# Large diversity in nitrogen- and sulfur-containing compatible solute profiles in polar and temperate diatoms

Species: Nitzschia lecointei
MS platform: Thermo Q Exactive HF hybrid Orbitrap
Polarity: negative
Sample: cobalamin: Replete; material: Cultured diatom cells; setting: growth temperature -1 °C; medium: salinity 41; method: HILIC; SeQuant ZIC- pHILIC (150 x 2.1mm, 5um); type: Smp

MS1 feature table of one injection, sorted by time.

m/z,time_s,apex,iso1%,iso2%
94.924,467,3.5e5,-,-
118.040,467,4.2e5,-,-
130.040,467,3.8e5,-,-
81.952,467,6.7e4,-,-
61.017,468,5.1e5,-,-
61.005,468,2.1e5,-,-
131.084,468,1.6e5,-,-
179.075,470,1.6e5,-,-
117.074,470,1.3e5,-,-
227.457,470,1.2e5,-,-
227.201,470,1.0e5,-,-
164.035,471,1.7e5,-,-
105.018,471,7.0e4,-,-
165.019,472,2.5e5,-,-
123.828,472,5.2e4,-,-
145.051,473,5.2e5,-,-
91.029,473,4.3e5,-,-
167.836,473,4.2e5,-,-
131.035,473,4.1e5,-,-
171.067,473,3.2e5,-,-
105.045,473,2.9e5,-,-
175.062,473,1.7e5,-,-
102.055,474,6.7e5,-,-
120.056,474,4.1e5,-,-
130.040,474,3.4e5,-,-
121.051,474,3.3e5,-,-
133.051,474,2.9e5,-,-
157.051,474,2.5e5,-,-
186.078,474,2.3e5,-,-
136.051,474,2.0e5,-,-
161.045,474,1.3e5,-,-
148.952,474,7.5e4,-,-
61.000,476,6.1e5,-,-
171.831,476,3.2e5,-,-
121.029,476,1.7e5,-,-
88.039,476,1.1e5,-,-
60.967,477,6.5e5,-,-
94.924,477,4.2e5,-,-
61.017,477,3.2e5,-,-
61.005,477,1.4e5,-,-
